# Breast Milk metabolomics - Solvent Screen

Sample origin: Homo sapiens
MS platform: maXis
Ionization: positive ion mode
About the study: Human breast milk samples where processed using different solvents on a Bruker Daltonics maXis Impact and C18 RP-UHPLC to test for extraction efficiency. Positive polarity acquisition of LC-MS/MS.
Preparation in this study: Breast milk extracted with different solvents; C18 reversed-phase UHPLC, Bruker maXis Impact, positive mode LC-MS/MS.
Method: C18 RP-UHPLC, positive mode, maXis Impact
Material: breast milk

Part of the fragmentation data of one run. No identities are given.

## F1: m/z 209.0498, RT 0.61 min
Peak m/z|I(rel)
97.0281|506
98.9747|1000
110.9759|334
120.0465|193
120.9522|187
124.9899|187
132.0417|284
140.9870|249
146.0592|224
156.9782|230
174.9845|227
177.0069|276
184.9707|245
201.0068|229

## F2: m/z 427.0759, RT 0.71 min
Peak m/z|I(rel)
124.9919|293
158.9964|240
161.0142|191
170.9972|252
177.0086|158
185.0116|353
189.0037|318
201.0055|232
207.0174|218
213.0034|219
261.0264|1000
262.0314|172
279.0385|499
280.0491|208

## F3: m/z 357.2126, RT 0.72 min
Peak m/z|I(rel)
84.0828|342
98.9937|135
118.0877|206
129.1024|1000
130.1064|168
195.1123|163
200.0457|126
223.1116|163
229.1583|135
240.1338|259
258.1487|209
259.1541|126
303.1424|147
339.1322|140

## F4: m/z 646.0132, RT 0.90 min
Peak m/z|I(rel)
261.0342|122
271.0821|90
351.4060|105
357.9424|84
365.1128|111
368.9243|96
387.8509|81
408.8891|81
409.0298|94
410.3898|96
455.9883|91
512.7661|98
644.0059|1000
644.1429|87

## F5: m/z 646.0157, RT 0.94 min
Peak m/z|I(rel)
167.0273|127
170.9967|114
239.1656|118
266.9966|148
295.0874|125
308.9464|120
336.9285|112
404.7634|142
424.8470|112
430.2686|135
476.4522|127
571.0855|116
592.2628|114
644.0095|1000

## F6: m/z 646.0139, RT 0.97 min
Peak m/z|I(rel)
227.0478|68
248.0073|69
327.9401|76
331.2060|104
362.1177|78
367.3834|69
378.9569|84
389.8225|86
396.9112|68
474.2937|75
486.1476|88
518.0576|74
524.8712|69
644.0058|1000

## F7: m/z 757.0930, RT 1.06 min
Peak m/z|I(rel)
133.8872|35
136.0734|214
137.0802|39
155.0866|35
353.1146|34
403.4406|37
431.9193|36
459.1176|35
485.8704|44
520.2405|41
531.2708|37
531.6007|42
644.0098|1000
645.0120|212

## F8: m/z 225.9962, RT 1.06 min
Peak m/z|I(rel)
97.9678|112
113.9648|112
114.0910|196
120.9544|187
138.9634|360
144.9640|125
148.9509|182
156.9731|254
166.9579|172
167.9560|119
170.9629|191
174.9863|679
184.9686|1000
191.9421|160

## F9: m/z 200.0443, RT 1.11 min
Peak m/z|I(rel)
116.9307|151
120.9538|386
122.9494|236
138.9609|294
140.9558|200
156.9669|222
156.9962|120
157.9693|192
158.9664|351
166.9580|156
174.9749|1000
176.9803|507
184.9690|131
192.9848|151

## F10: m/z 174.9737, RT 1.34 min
Peak m/z|I(rel)
78.9829|106
86.0122|152
88.9853|126
90.9046|122
118.9956|116
120.9496|103
132.0444|111
138.9532|513
142.9891|127
154.9530|111
156.9140|151
156.9608|677
160.0849|99
174.9744|1000

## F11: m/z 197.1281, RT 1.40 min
Peak m/z|I(rel)
106.9942|188
120.9530|152
125.0158|152
136.9337|168
138.0642|163
138.9506|792
140.9542|185
156.9637|946
172.9526|250
174.9745|1000
175.9707|224
176.9815|153
192.9839|217
194.9937|194

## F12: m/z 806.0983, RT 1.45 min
Peak m/z|I(rel)
185.0789|955
186.0820|124
339.2238|61
439.3503|57
498.3632|63
507.8200|55
537.7096|62
598.7435|79
622.0363|62
644.0084|1000
645.0101|71
646.0128|129
687.8082|62
746.7470|65

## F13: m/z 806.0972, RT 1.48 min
Peak m/z|I(rel)
185.0431|92
185.0792|1000
185.1180|57
409.4239|69
423.9218|65
440.3675|54
496.2974|63
519.9733|62
566.3372|58
596.9937|57
616.2737|55
644.0110|499
644.1151|57
645.0105|255

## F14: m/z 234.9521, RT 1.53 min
Peak m/z|I(rel)
128.0299|114
133.9747|103
145.0193|104
155.0396|103
168.9726|163
174.9876|253
184.9864|115
187.9233|109
194.9531|104
198.9331|239
216.9409|161
217.9365|103
232.9414|111
234.9528|1000

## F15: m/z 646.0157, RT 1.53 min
Peak m/z|I(rel)
188.8810|118
191.0372|134
197.0850|147
298.8763|113
307.9759|122
312.0394|108
347.3785|112
371.0580|120
386.9745|129
428.2177|129
493.8118|142
621.2285|113
644.0117|1000
644.0960|137

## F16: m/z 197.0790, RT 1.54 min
Peak m/z|I(rel)
98.0702|112
106.9895|105
112.0061|95
120.9531|201
134.9474|109
138.9570|194
140.9504|137
149.9241|119
156.9683|384
173.0042|101
174.9738|1000
176.9808|249
192.0882|95
192.9802|94

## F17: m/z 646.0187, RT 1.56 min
Peak m/z|I(rel)
248.0763|88
316.9323|78
339.2218|89
350.3076|76
401.0168|81
405.8720|76
435.7744|83
475.7626|83
503.1096|80
506.5979|83
532.8347|86
551.7486|82
644.0078|1000
646.0278|124

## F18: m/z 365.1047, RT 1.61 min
Peak m/z|I(rel)
98.0625|94
137.0035|91
159.0000|86
161.0092|97
170.9864|109
203.0550|89
240.9368|93
257.1396|89
275.1551|228
319.1930|127
337.2016|114
350.9032|95
360.3685|90
365.1051|1000

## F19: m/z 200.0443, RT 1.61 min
Peak m/z|I(rel)
93.0742|137
106.9912|111
120.9529|159
138.9605|415
139.9497|244
140.9587|197
156.9664|223
158.9687|220
174.9776|1000
175.9716|223
176.9802|337
178.9831|178
191.9698|123
194.9904|123

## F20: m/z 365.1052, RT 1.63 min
Peak m/z|I(rel)
152.9601|112
167.0659|129
192.9239|109
209.0462|99
239.1352|142
240.9767|122
275.1563|116
281.8844|114
293.1613|100
301.3212|107
317.1817|156
319.1907|109
347.0819|103
365.1029|1000

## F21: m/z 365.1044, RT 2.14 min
Peak m/z|I(rel)
107.0817|95
170.9604|178
182.0297|103
200.0458|100
203.0502|114
229.1735|95
257.1466|133
289.8285|95
305.0850|96
306.9059|107
321.3429|93
337.2014|204
339.2215|93
365.1050|1000

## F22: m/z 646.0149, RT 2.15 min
Peak m/z|I(rel)
279.0438|84
369.6541|87
395.1628|101
411.1997|87
435.8823|84
440.1257|83
474.8308|80
509.7796|115
535.7662|82
540.7886|86
548.0241|108
566.7916|83
622.0141|77
644.0090|1000

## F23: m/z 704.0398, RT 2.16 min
Peak m/z|I(rel)
321.9703|72
337.1657|64
359.8781|64
451.8125|90
478.8504|65
479.8776|69
483.4943|68
496.8690|103
497.8886|67
515.9515|92
602.0235|76
630.8127|77
644.0112|1000
645.0115|86

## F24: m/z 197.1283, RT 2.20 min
Peak m/z|I(rel)
110.0620|148
120.9500|310
138.9527|409
139.9487|148
154.0817|225
156.9637|1000
157.9574|184
164.0835|154
169.1425|158
174.9756|933
175.9734|244
176.9758|234
193.0095|144
194.9899|173

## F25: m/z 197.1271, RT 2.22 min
Peak m/z|I(rel)
79.0836|131
95.0698|156
120.9522|350
134.9498|149
138.9613|409
140.9572|165
148.8916|139
156.9657|401
158.9679|165
169.1304|190
170.9643|144
174.9754|1000
176.9817|311
192.9831|243

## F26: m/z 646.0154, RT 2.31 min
Peak m/z|I(rel)
144.0632|108
279.0272|105
341.2382|106
386.9002|103
394.4794|122
402.2159|132
429.8440|112
445.5345|110
447.0421|130
481.8129|106
513.5071|122
516.5206|127
531.7477|106
644.0085|1000

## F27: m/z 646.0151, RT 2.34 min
Peak m/z|I(rel)
186.1779|110
218.9943|104
263.7358|123
275.9774|100
297.6816|116
355.8920|129
384.2811|112
405.8481|102
411.8087|104
418.8464|108
422.4291|110
546.9172|132
644.0104|1000
646.0112|124

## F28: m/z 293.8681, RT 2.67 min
Peak m/z|I(rel)
81.0702|136
99.0419|194
102.0931|311
118.9957|132
123.1158|222
145.0509|535
156.9714|123
175.1208|203
180.9907|119
202.1079|1000
203.1073|153
212.9387|136
216.8610|138
237.9483|134

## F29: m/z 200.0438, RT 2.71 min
Peak m/z|I(rel)
84.0800|110
107.0509|162
116.9875|108
120.9539|216
122.9508|171
138.9525|293
140.9602|149
156.9655|442
157.9630|144
158.9675|225
174.9813|1000
175.9742|226
176.9781|508
181.9868|114

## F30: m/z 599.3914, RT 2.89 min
Peak m/z|I(rel)
123.1164|232
184.1709|470
216.1220|1000
217.1342|133
245.1470|321
261.0407|126
298.2000|264
372.8638|131
393.9349|142
419.7980|136
420.8006|126
456.2092|158
465.2720|152
599.3896|344
